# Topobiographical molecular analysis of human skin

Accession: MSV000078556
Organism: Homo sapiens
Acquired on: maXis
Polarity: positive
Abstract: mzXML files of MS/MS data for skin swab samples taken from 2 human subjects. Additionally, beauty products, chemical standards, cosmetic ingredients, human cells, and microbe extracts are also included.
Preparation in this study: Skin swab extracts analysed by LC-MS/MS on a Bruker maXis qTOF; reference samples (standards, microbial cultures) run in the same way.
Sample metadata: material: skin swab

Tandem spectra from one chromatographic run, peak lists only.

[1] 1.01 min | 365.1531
122.0732:36.4
146.0592:34.5
151.0948:38.2
157.0793:34.5
159.0941:36.4
188.0706:29.1
204.0722:38.2
205.0796:34.5
205.1000:100.0
223.0962:38.2
228.1248:36.4
294.1433:43.7
303.0841:34.5
311.1903:43.7
319.1828:36.4
322.9932:38.2
342.0170:41.8
349.3321:43.7
363.2542:36.4

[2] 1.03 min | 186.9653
90.0412:4.9
91.0565:5.6
92.0591:4.9
109.0684:6.1
113.0238:5.4
115.0541:28.6
116.0502:7.8
117.0567:14.4
118.0651:33.3
119.0638:5.1
127.0510:3.7
128.0465:5.4
135.0607:5.4
139.0476:5.1
140.0505:6.4
142.0632:13.2
143.0719:28.1
144.0810:43.3
145.0838:9.8
146.0599:100.0
147.0671:5.6
153.0341:6.8
160.0736:4.9
163.9474:4.6
164.0675:4.9
170.0598:15.2
174.9060:5.4
185.1164:3.4

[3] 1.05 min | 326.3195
95.0860:15.5
103.0735:7.4
111.0791:7.7
117.0895:6.8
137.1294:9.9
149.1362:7.1
159.0112:7.1
159.0914:6.5
160.1464:7.7
164.1412:7.4
167.1375:8.4
171.1374:6.5
178.1629:6.5
193.0960:6.5
206.0849:6.2
218.2054:7.4
219.1904:5.9
229.2144:7.7
236.0876:7.7
248.2581:9.6
257.2535:6.5
263.9160:6.2
267.2709:10.5
268.2742:6.5
285.2777:100.0
286.2848:21.4
303.2926:24.5
305.2945:7.4

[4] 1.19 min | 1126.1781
117.0581:3.9
132.0759:3.8
143.0771:3.6
146.0584:8.3
159.0909:5.4
188.0709:46.0
189.0727:8.4
205.0965:100.0
206.1001:19.0
227.0751:3.9
249.0659:3.6
715.5989:3.4
789.9764:8.6
839.1256:3.4
849.1360:5.0
852.6272:3.8
911.4828:3.9
922.0145:40.0
923.0073:7.5
924.0328:2.3
927.6402:3.6
938.4744:3.4
1065.1538:3.4

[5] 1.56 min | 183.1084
97.9710:22.4
107.0862:34.5
114.9681:37.9
115.0555:39.6
115.9636:34.5
117.0538:34.5
117.9827:41.4
120.0432:43.1
121.1020:34.5
126.9715:32.7
136.0722:34.5
141.9589:48.3
143.9594:32.7
149.0537:32.7
155.1090:39.6
159.9645:39.6
165.0672:44.8
165.0862:62.1
175.0268:32.7
177.9851:34.5
181.0792:100.0

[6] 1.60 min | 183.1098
97.9659:54.1
98.9594:54.1
101.9402:32.8
107.0862:31.2
113.9621:23.0
123.0412:27.9
124.0780:36.1
132.0461:31.2
138.0249:42.6
140.9789:42.6
149.0998:32.8
155.1160:57.4
159.9667:29.5
160.0156:37.7
161.0484:39.3
165.0893:32.8
166.0886:29.5
181.0815:100.0

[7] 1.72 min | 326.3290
93.0690:5.4
103.0735:5.2
109.1011:6.2
117.0882:5.7
139.1085:5.4
145.1259:6.2
153.1681:7.3
159.1378:7.1
163.1341:5.4
176.9416:5.2
181.1609:6.2
188.1715:10.6
192.1799:5.4
207.0937:6.8
215.2036:5.7
230.2407:7.9
248.2472:5.4
249.2608:10.1
255.9955:5.7
266.2500:6.5
267.2679:9.2
268.2705:9.2
269.9676:5.7
285.2781:100.0
286.2834:14.9
293.2061:5.4
303.2855:13.3
311.0603:6.0

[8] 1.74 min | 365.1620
111.0162:87.0
141.0213:95.7
189.0861:91.3
198.0308:87.0
204.1088:87.0
243.0980:56.5
260.8532:82.6
285.2737:82.6
296.1238:95.7
299.0528:95.7
303.0439:82.6
313.0162:82.6
363.1577:100.0

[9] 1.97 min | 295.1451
103.0796:8.0
109.1016:7.3
120.0802:57.7
121.0836:9.9
125.1345:7.7
127.0769:8.0
130.0516:10.9
136.0759:21.5
149.0587:13.5
166.0876:100.0
167.0873:15.3
167.1428:11.3
173.1539:8.0
182.0746:7.7
186.0943:8.0
208.0534:7.3
209.1388:9.1
223.1674:7.3
230.0176:7.3
232.0958:8.8
239.2335:13.1
241.1520:7.7
250.0817:8.8
257.2470:48.9
261.0752:8.4
275.2637:23.4
278.1032:21.5
279.0876:8.4

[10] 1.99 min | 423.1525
123.0437:39.2
139.0390:33.7
143.0521:5.8
145.0278:6.1
147.0426:8.4
154.0268:6.1
165.0569:6.6
166.0521:10.7
173.0623:5.8
179.0504:6.9
179.0717:6.3
200.0421:7.8
207.0708:9.8
207.8755:6.1
213.1108:6.6
219.1022:6.1
221.0074:6.1
223.0920:35.2
224.0846:6.1
225.1105:21.6
226.1127:14.1
227.1290:6.9
277.0995:6.1
291.0863:100.0
292.0906:22.5
298.1221:6.9
349.1833:7.5
414.7227:6.1

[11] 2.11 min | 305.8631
106.0537:35.6
123.0481:39.0
137.0605:100.0
138.0587:40.7
139.0333:32.2
147.0433:28.8
150.0894:39.0
155.0300:35.6
161.0180:42.4
171.0999:66.1
208.9890:33.9
211.0606:35.6
213.1018:37.3
217.1375:47.4
246.0419:37.3
265.1511:42.4
271.0988:35.6
283.0256:30.5
285.2803:67.8
286.1272:39.0
286.8338:39.0
301.1399:35.6
303.0787:27.1
303.1108:40.7
303.2827:37.3
304.1836:23.7
304.2896:27.1

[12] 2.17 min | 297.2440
95.0895:8.8
117.0898:43.3
123.1145:14.4
130.0956:7.0
131.1066:25.0
133.0842:23.6
133.1154:7.0
136.0723:8.1
145.1209:7.0
149.1174:100.0
150.1204:34.5
168.0929:8.5
177.1138:19.0
187.1694:7.0
195.1227:7.7
211.0322:7.4
211.0928:7.7
215.1095:7.0
217.1233:7.4
238.0163:7.7
239.2392:22.2
251.1267:7.7
257.2482:77.1
258.2453:16.2
275.2611:26.8
279.2285:7.4
283.1742:22.9
295.1159:11.6

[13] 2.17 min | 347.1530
95.0512:6.4
107.0164:6.7
109.0278:6.1
110.0372:10.1
121.0780:6.4
123.0426:5.9
125.0576:22.1
139.0402:16.5
153.0538:32.5
154.0619:16.0
155.0353:6.1
155.0687:9.1
169.0555:6.4
171.0648:6.9
171.1006:12.3
185.0810:100.0
186.0818:18.9
186.1156:5.9
193.0500:8.8
247.0623:6.9
248.0643:7.7
281.0821:6.7
309.0774:6.1
313.1012:5.9
317.0997:8.5
319.1067:6.1
345.1008:12.3
345.1508:6.1

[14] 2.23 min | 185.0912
91.0546:3.7
96.0870:3.3
98.9709:3.8
110.0363:7.3
111.0079:3.7
117.9374:3.3
123.0823:4.0
123.1188:4.0
125.0594:16.6
125.9832:4.2
126.0645:4.4
139.0372:9.9
139.0733:4.5
141.0923:4.5
141.9588:7.0
141.9816:3.5
142.0931:4.0
144.9583:4.0
152.1131:4.7
153.0540:100.0
154.0611:38.6
155.0684:9.9
155.9723:3.5
167.1041:5.1
170.0557:7.3
172.0099:3.7
172.0594:4.2
181.9496:3.5

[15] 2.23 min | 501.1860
142.9950:67.7
167.0887:58.8
186.0855:70.6
190.9087:58.8
211.0695:55.9
241.1352:50.0
262.1169:67.7
297.1171:79.4
321.1768:58.8
328.6667:61.8
344.1083:55.9
355.1715:61.8
368.2234:82.4
432.1169:61.8
443.1802:55.9
443.2950:100.0
459.2573:61.8

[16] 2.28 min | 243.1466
125.0611:4.9
127.0724:5.9
129.0649:26.0
130.0479:4.9
132.1023:29.9
135.0837:5.4
141.0970:5.4
143.1210:5.9
149.0926:4.9
149.1339:5.4
159.1093:6.2
167.1067:4.9
169.1311:4.9
183.1051:5.9
197.1288:100.0
198.1277:13.7
204.9449:6.7
207.0982:7.0
207.1411:5.9
207.1624:5.4
208.1738:5.7
225.1083:5.2
241.1031:4.1
241.1437:5.4

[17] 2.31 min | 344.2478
105.0335:26.3
110.0383:7.6
117.0925:7.6
123.0460:7.3
125.0621:17.8
127.0365:8.3
133.0859:35.2
149.0901:7.0
153.0535:11.1
156.0642:7.9
163.0740:20.3
164.0784:12.7
177.1108:15.6
185.0820:88.2
187.1048:10.8
188.1088:7.3
193.1347:7.3
211.0747:11.1
221.1405:11.4
239.1504:11.1
247.1331:8.6
251.0873:9.2
265.1693:7.9
268.0795:7.3
284.1769:12.7
313.1079:11.7
327.2022:100.0
328.2024:8.3

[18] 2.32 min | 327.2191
95.0841:10.3
103.0715:6.5
107.0501:15.8
109.0995:6.2
117.0914:7.9
121.0385:6.2
132.0988:6.5
133.0851:100.0
136.0745:14.1
177.1107:36.6
183.0981:9.1
201.1938:6.2
202.0492:7.0
235.1324:6.7
239.1472:8.8
243.2435:6.2
251.0540:6.2
262.8997:6.7
267.0453:6.5
267.0714:6.2
283.1389:6.2
283.1780:10.9
284.1869:6.7
285.2801:41.4
286.2802:17.9
293.1210:6.2
303.2854:10.0
325.1045:6.2

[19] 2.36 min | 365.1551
133.0876:22.1
143.1185:25.3
161.0634:21.0
171.0749:21.0
176.0250:23.1
179.1859:29.5
208.0359:27.4
243.0945:20.0
277.1258:23.1
332.1865:20.0
363.1634:100.0

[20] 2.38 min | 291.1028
105.0316:6.4
110.1110:6.7
116.0556:6.1
119.0488:6.7
123.0444:66.9
124.0461:9.6
127.0386:6.4
129.0996:8.1
133.0624:5.8
139.0387:100.0
143.0496:7.2
143.0948:6.4
147.0439:24.6
152.0713:6.1
165.0523:21.7
173.1302:5.8
175.0083:5.8
176.0145:7.0
179.0662:6.1
189.0468:6.1
195.0945:6.4
201.0950:6.7
207.0656:15.4
207.8094:6.4
223.0869:6.7
257.1641:9.0
274.0728:6.4
289.2567:6.7

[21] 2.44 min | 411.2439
110.9723:6.4
111.0409:8.7
122.0293:6.1
133.0327:7.0
136.0467:8.0
137.0597:6.7
139.0757:6.7
172.0334:7.4
211.0985:6.4
217.1144:6.4
225.0782:7.0
225.1053:4.5
241.1427:6.4
269.0277:8.3
278.1631:23.7
284.2072:8.7
303.0720:6.4
305.1661:7.4
305.2148:6.4
379.1497:6.1
409.1832:100.0

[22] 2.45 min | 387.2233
91.0537:6.9
95.0852:9.3
108.0844:7.1
113.0594:9.2
119.0844:6.0
123.0819:15.8
124.0826:5.3
127.0343:6.0
131.0713:6.6
133.0855:22.1
135.1157:12.4
147.1131:7.4
149.0967:10.8
161.1319:10.6
163.1115:12.4
165.1272:17.9
177.1126:22.5
178.1140:6.9
179.1413:9.0
189.1287:32.7
207.1384:100.0
208.1407:25.9
209.1542:5.5
265.1606:6.3
283.1780:14.0
327.1972:5.3
371.2290:96.8
372.2321:15.8

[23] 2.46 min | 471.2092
123.0454:54.3
146.0543:57.1
150.0604:71.4
170.0598:57.1
189.0562:60.0
208.0877:57.1
210.0886:100.0
213.1137:60.0
237.1489:57.1
243.0788:57.1
261.1008:60.0
283.1122:97.1
283.1521:91.4
294.1295:62.9
298.1702:57.1
315.1059:60.0
317.0995:62.9
331.1223:62.9
341.2157:60.0
372.1367:60.0
372.2364:62.9
392.1270:57.1
415.1561:57.1
416.2465:57.1
437.1322:65.7
468.2562:57.1
469.1630:80.0
469.2276:68.6

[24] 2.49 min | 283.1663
111.1147:52.5
139.1132:55.0
147.0266:47.5
147.1231:47.5
149.1290:47.5
151.0410:47.5
167.1067:50.0
185.0970:57.5
198.1205:52.5
203.1047:55.0
205.1812:80.0
207.1023:57.5
210.1895:47.5
217.0997:47.5
219.0727:62.5
227.0600:55.0
229.2144:32.5
233.0518:55.0
247.1365:50.0
248.2477:42.5
265.1426:100.0
265.2505:57.5
267.0811:52.5
268.2651:57.5
281.1324:85.0

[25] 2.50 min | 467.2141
99.0425:81.5
123.0482:70.3
138.0623:81.5
144.0644:74.1
160.1213:100.0
161.0509:74.1
212.0237:77.7
215.1443:74.1
243.0822:85.2
253.0868:74.1
253.1785:77.7
263.9969:85.2
266.1443:66.6
273.0633:74.1
281.0818:70.3
281.1403:88.8
283.1530:77.7
297.1376:77.7
311.0918:70.3
346.0547:92.6
348.0399:70.3
352.1841:70.3
381.2158:77.7
434.2479:81.5
452.6770:88.8
457.2357:74.1
458.1970:77.7
464.1573:96.3

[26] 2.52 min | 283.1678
103.0734:18.3
105.0690:12.2
107.0861:9.9
119.0844:10.8
123.0393:9.9
123.0776:10.8
135.1171:9.9
159.1540:12.2
180.0652:10.3
183.1006:21.1
187.1117:11.7
198.0364:11.7
201.1215:10.3
211.0823:12.7
223.1285:11.7
227.0756:27.7
234.0390:11.3
236.0783:10.3
239.1245:10.3
246.1262:11.7
251.0861:37.6
260.0754:15.5
265.1416:17.4
266.1449:11.3
268.1151:10.3
277.0960:10.3
281.1354:100.0
281.2816:10.8

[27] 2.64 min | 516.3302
99.0433:4.8
107.0718:2.9
133.0865:9.3
137.0598:2.9
155.0713:2.7
177.1127:4.5
199.0984:4.2
217.1043:2.7
221.1419:4.0
247.1661:2.8
261.1337:6.7
262.1426:2.8
263.1425:4.7
266.1947:3.5
286.1845:2.9
287.1461:2.8
305.1597:9.2
339.0595:2.8
349.1838:3.9
370.1678:3.9
391.7174:2.9
393.2100:3.1
395.4131:2.8
405.0583:2.8
421.2260:2.9
499.2736:100.0
500.2787:29.2
501.2780:5.9

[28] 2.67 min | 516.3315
114.9830:3.1
133.0855:7.6
155.0689:3.3
177.1106:3.7
181.0569:3.7
195.1242:6.1
199.0986:4.7
206.1164:3.2
243.1226:5.5
257.1369:3.9
281.1332:4.3
283.1505:4.4
287.1504:3.5
295.1020:3.2
305.1600:9.9
349.1866:6.8
389.1444:3.2
393.2149:3.5
411.2258:6.1
437.2444:5.1
450.5096:3.1
455.2471:5.3
478.9088:3.3
496.2489:3.3
499.2748:100.0
499.4740:4.3
500.2776:23.7
501.2793:5.5

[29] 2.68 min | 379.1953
93.0459:63.6
95.0576:54.5
121.0415:100.0
122.0424:72.7
131.0724:66.7
144.9320:57.6
159.0764:60.6
161.1393:60.6
171.0569:66.7
175.0873:66.7
177.0421:84.9
179.0690:63.6
182.9878:63.6
193.0850:69.7
205.0218:57.6
206.0793:57.6
207.1061:69.7
215.0569:60.6
216.1399:57.6
250.0847:57.6
259.9968:60.6
267.9949:57.6
284.0998:66.7
299.0530:66.7
337.1801:66.7
341.1018:66.7
341.1385:66.7
363.1503:87.9

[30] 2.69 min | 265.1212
102.0447:13.5
105.0306:16.3
107.0883:14.2
127.0723:15.6
145.0620:16.3
155.0574:17.7
167.0747:17.7
173.0602:35.4
173.1015:16.3
184.0517:14.2
190.0623:33.3
191.1093:18.4
197.0195:14.9
201.0727:15.6
203.0739:15.6
205.0834:100.0
205.1243:14.9
206.0922:14.9
207.0989:48.9
208.0997:22.7
210.1549:26.2
213.1282:29.8
217.0881:51.1
219.0932:26.2
231.1345:24.8
249.1127:36.9
253.1343:16.3
263.1415:19.2

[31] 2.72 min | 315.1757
103.0547:5.0
105.0332:7.7
107.0476:6.9
116.0609:4.6
128.0626:5.4
129.0737:5.0
147.0760:5.9
149.0585:12.8
150.0642:4.5
154.0786:3.8
155.0575:4.5
161.0967:4.6
190.0787:4.2
199.0729:3.9
207.0895:5.0
211.0729:27.3
212.0856:6.9
213.0883:4.5
225.0932:8.5
237.0910:12.4
241.0902:7.3
253.1196:6.1
270.1267:7.4
277.1180:3.9
279.1379:100.0
280.1400:11.4
297.1488:11.8
308.1357:3.9

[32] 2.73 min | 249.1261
92.0609:31.4
115.0556:48.6
116.0618:37.2
128.0614:100.0
129.0680:31.4
131.0876:40.0
139.0574:32.9
141.0671:62.9
141.0946:34.3
142.0800:48.6
143.0446:34.3
145.0633:30.0
159.0789:44.3
160.0478:47.1
161.0983:54.3
169.0656:37.2
171.0438:57.2
171.1374:31.4
185.0617:31.4
187.0724:52.9
188.0821:37.2
189.0925:68.6
193.0407:32.9
204.0731:35.7
205.0758:32.9
209.1156:31.4
221.1180:88.6
231.1022:64.3

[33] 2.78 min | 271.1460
111.0498:36.8
113.0597:38.6
116.0686:38.6
135.0779:45.6
141.0876:36.8
142.9736:36.8
148.0554:43.9
153.0144:47.4
161.0636:40.3
166.0888:100.0
175.0558:42.1
177.1163:45.6
185.1276:38.6
195.1793:40.3
199.1085:45.6
209.1543:42.1
210.0483:42.1
211.2054:38.6
224.0890:42.1
227.0990:36.8
235.1319:36.8
237.1489:52.7
250.1225:40.3
252.1498:38.6
253.1076:38.6
259.1129:40.3
263.1443:45.6
269.1060:43.9

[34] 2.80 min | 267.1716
97.1011:35.4
121.0274:29.1
125.0633:22.8
131.0861:25.3
136.0814:26.6
141.0897:25.3
143.0806:26.6
185.0969:30.4
203.1198:22.8
209.0840:26.6
227.1259:56.9
229.1137:34.2
233.1185:24.0
249.1064:55.7
265.1036:100.0
265.1417:77.2
265.2436:27.8

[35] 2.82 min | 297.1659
99.0800:12.5
120.0802:11.3
127.0768:10.9
137.1308:10.6
152.0616:24.9
165.0688:12.5
189.0736:12.8
191.0824:19.3
199.0720:15.5
202.0780:14.3
209.0902:14.0
211.0731:12.1
219.0851:12.1
221.0942:12.1
223.0766:28.3
224.0790:15.8
233.0892:11.3
237.0894:64.9
238.0925:18.5
250.0931:11.7
251.1443:20.0
252.1467:10.9
257.2476:36.2
261.1267:36.6
279.1380:100.0
280.1410:31.3
281.1453:15.1
295.1544:12.1

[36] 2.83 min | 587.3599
97.0620:18.5
99.0444:29.2
133.0847:62.3
155.0669:43.1
165.0952:20.0
173.0786:40.8
177.1109:100.0
195.1236:50.8
199.0947:29.2
217.1065:27.7
221.1397:64.6
239.1475:29.2
243.1226:23.1
261.1335:37.7
287.1481:33.1
291.1195:25.4
305.1575:71.5
331.1755:23.8
349.1860:95.4
351.2108:23.1
372.6736:22.3
393.2124:42.3
394.2082:26.2
437.2401:37.7
455.2612:22.3
455.7573:20.0
481.2687:23.8
499.2840:19.2

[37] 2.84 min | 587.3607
111.0431:27.8
125.0596:16.1
131.0695:24.7
133.0851:100.0
137.0596:17.0
155.0711:19.7
173.0796:16.1
175.0956:14.3
177.1118:44.4
221.1384:21.5
239.1500:23.8
243.1231:24.2
261.1360:22.0
265.1634:14.3
305.1571:95.5
306.1616:19.7
307.1573:21.1
331.1689:27.8
349.1836:48.9
393.2152:24.2
394.2203:18.4
437.2408:25.1
455.2375:15.2
499.2706:24.2
500.2720:18.8
543.2995:30.9
544.2891:17.9
569.3170:14.8

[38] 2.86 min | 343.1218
95.0501:1.8
97.0281:2.1
105.0349:5.0
108.0230:2.3
110.0314:2.3
123.0458:2.1
125.0237:1.5
125.0595:2.0
137.0610:1.4
140.0483:6.0
141.0472:1.6
145.0481:4.1
153.0504:1.3
155.0715:1.8
163.0752:13.7
164.0743:2.0
177.0528:1.3
181.0494:100.0
182.0510:5.2
199.0592:9.7
201.1485:1.3
264.0838:1.3
266.0810:1.3
305.1691:1.3
311.1265:1.6
325.0903:13.7
326.0962:2.7
341.1902:2.6

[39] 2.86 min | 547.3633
131.0699:8.4
133.0857:100.0
134.0890:10.3
175.0972:10.5
177.1118:90.4
178.1154:13.2
181.0536:4.5
219.1154:4.8
221.1373:40.1
222.1414:7.3
223.1538:6.0
265.1658:26.8
266.1669:4.3
267.1815:7.2
283.1768:13.2
309.1916:7.8
310.1945:4.9
327.2021:7.6
328.2089:4.3
353.2186:11.7
371.2298:9.0
397.2430:6.4
415.2556:9.0
442.2788:5.1
459.2799:9.6
503.3046:10.2
504.3097:5.1
545.1967:5.5

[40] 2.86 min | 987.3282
101.0728:7.6
105.0732:7.3
152.0418:6.6
161.0154:6.6
181.0473:24.4
182.0260:7.6
182.0538:8.2
277.1223:7.0
301.0984:6.6
342.9656:6.0
343.1029:13.0
344.1043:10.1
353.0460:6.3
463.2363:6.6
501.1766:6.0
503.1502:6.3
505.1315:100.0
506.1360:18.0
507.1376:9.2
507.1943:7.0
575.6545:7.9
605.2227:7.3
639.1501:6.0
662.1580:7.6
736.2040:6.6
781.1475:6.6
814.1907:8.2
938.9420:7.0

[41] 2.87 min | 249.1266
103.0532:49.3
104.0628:52.0
115.0511:48.0
127.0494:40.0
128.0609:64.0
129.0697:94.7
131.0477:94.7
131.0849:46.7
141.0669:78.7
142.0762:38.7
155.0643:40.0
156.0663:82.7
157.0671:45.3
158.0698:45.3
159.0779:57.3
161.1013:100.0
171.0489:41.3
187.0748:92.0
189.0615:41.3
189.0898:58.7
204.0757:46.7
207.1021:58.7
217.0858:49.3
219.1028:44.0
221.1147:40.0
231.1002:57.3
247.0943:41.3
247.1315:44.0

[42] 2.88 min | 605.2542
131.0450:37.3
133.0623:33.9
152.9601:42.4
156.0739:35.6
159.0813:32.2
180.0358:32.2
189.0484:47.5
200.1375:33.9
212.1480:37.3
247.0627:33.9
250.1064:35.6
254.0078:32.2
263.1412:33.9
265.1413:35.6
267.1588:37.3
268.1224:33.9
293.1445:35.6
307.1486:33.9
366.1429:33.9
421.0502:33.9
441.2565:39.0
479.2390:39.0
497.2498:33.9
521.1923:35.6
587.3315:100.0
588.3406:64.4
602.2087:35.6
602.7211:40.7

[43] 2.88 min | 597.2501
103.0330:7.2
120.0213:6.6
124.0868:6.6
127.0403:8.4
145.0396:7.2
155.0622:7.2
167.0728:9.3
174.0705:7.8
187.0791:10.2
189.0874:10.8
202.0688:6.6
204.0787:12.9
217.0877:7.2
219.1023:15.3
233.0814:8.1
234.0819:18.6
245.0806:6.6
249.1120:100.0
250.1149:10.5
264.0956:10.5
267.1212:50.7
268.1255:6.9
295.0977:6.9
321.1835:7.2
399.1465:11.7
417.1527:35.4
435.1653:22.5
436.1671:10.2

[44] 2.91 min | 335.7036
111.0443:7.3
131.0791:4.7
133.0841:13.1
160.0683:5.0
161.0685:4.5
174.0837:4.7
175.0941:7.5
186.0881:7.9
195.0985:4.5
197.1072:7.7
206.1247:5.2
208.0995:16.6
219.1218:8.2
230.1161:8.6
252.1260:9.5
274.1385:7.9
296.1477:5.9
303.1512:5.5
305.1602:7.7
316.1440:4.8
316.1817:16.8
316.6795:14.5
317.1555:4.8
318.1664:4.7
327.1711:100.0
327.2198:5.9
327.6736:12.3
328.1742:19.9

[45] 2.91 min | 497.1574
99.0444:9.3
111.0434:13.7
125.0587:7.7
133.0669:8.1
140.0503:8.5
152.1007:8.1
167.0704:21.4
179.0981:8.1
181.0483:100.0
182.0539:24.6
199.0634:15.7
216.1280:9.3
234.0725:8.1
267.1540:12.5
281.1349:8.5
296.1614:8.1
304.0727:8.1
313.1358:10.5
318.0593:9.3
325.0904:10.9
328.0971:10.5
337.1063:20.6
338.1021:10.5
343.1014:35.9
347.1180:14.1
455.2394:8.5
481.1517:12.5
495.1835:10.1

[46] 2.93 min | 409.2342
107.0449:9.2
113.0284:18.1
129.0196:16.9
131.0359:16.5
149.0475:13.7
158.0598:10.4
163.1060:8.8
175.0655:18.9
193.0748:12.9
201.0769:17.3
219.0798:8.8
220.0947:8.8
224.1125:8.8
227.1616:9.2
230.1167:10.4
233.8778:8.8
237.1003:9.6
244.1370:10.4
246.0731:10.8
246.7659:8.4
247.0848:100.0
248.0913:20.9
249.1023:14.9
255.0782:14.1
265.0960:57.0
280.1157:8.8
280.1756:8.8
363.2024:27.3

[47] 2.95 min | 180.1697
100.9889:4.8
101.0429:3.4
101.0945:14.0
102.0968:4.8
107.0695:59.7
108.0751:4.8
110.0484:3.2
113.0257:3.0
119.0542:8.8
125.0363:3.0
126.0434:7.1
128.0587:9.9
129.0194:4.5
131.0405:4.3
134.0480:3.1
137.0641:3.1
141.0736:3.5
145.0180:7.4
153.0661:3.4
154.0754:48.7
156.0889:3.2
157.0534:3.6
162.9842:3.4
163.0287:13.4
163.1331:100.0
164.1360:13.0
169.0939:3.4
175.0674:6.4

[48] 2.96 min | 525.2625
105.0705:7.7
121.0670:10.3
122.0334:12.2
129.0545:7.7
131.0507:10.9
135.0787:9.3
137.0592:85.3
138.0628:9.0
151.0777:9.3
159.0428:7.7
163.0751:9.6
178.0993:9.3
181.0506:26.3
199.0564:9.6
203.1114:9.6
219.1047:11.5
295.1352:20.2
296.1342:10.6
308.0871:8.0
325.0957:10.6
327.1595:100.0
328.1609:22.4
343.1009:10.3
345.1694:25.0
365.1389:28.9
369.1662:10.9
439.1757:9.0
471.2037:11.5

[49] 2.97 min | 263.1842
119.0498:6.5
120.0824:6.2
127.0433:7.4
127.9884:6.8
147.0088:6.2
154.0713:13.8
163.0310:7.6
163.1494:6.5
166.0854:7.6
175.0623:6.5
182.1062:100.0
184.1057:18.5
197.1145:7.1
201.0744:10.9
204.0182:6.5
205.0133:7.9
209.1526:6.2
217.0532:9.7
219.0915:15.6
227.1320:13.8
227.1636:34.4
228.1665:7.6
232.0407:12.4
237.0477:6.2
244.1312:10.6
245.1356:18.8
247.1412:6.5
261.1362:15.0

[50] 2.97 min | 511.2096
97.0640:4.4
108.0223:3.9
116.0879:3.5
132.0817:3.7
151.0386:3.5
153.0513:3.4
168.0823:3.4
177.0515:3.5
181.0493:23.7
182.0541:5.5
199.0601:2.5
207.1453:3.2
211.1707:4.2
249.1429:2.5
267.1556:100.0
268.1637:12.1
269.1605:3.4
325.0948:3.2
343.0986:12.9
363.1822:3.4
420.2679:3.9
439.2257:3.5
486.0710:3.5
509.2555:5.4

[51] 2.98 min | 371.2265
91.0584:5.4
93.0440:4.9
95.0531:5.1
108.9583:5.1
109.1016:5.1
114.0469:5.1
121.0407:5.6
122.0710:5.1
131.0474:5.1
144.0812:6.2
148.1183:5.1
149.0611:6.9
149.0950:5.1
151.1138:9.7
156.1313:5.9
165.1268:11.5
190.0279:5.4
191.1431:20.3
193.1606:9.0
209.1540:100.0
210.1581:26.4
227.0571:5.1
229.1018:5.9
248.0766:6.2
267.0487:5.4
303.1412:5.6
327.2122:5.4
369.2158:13.3
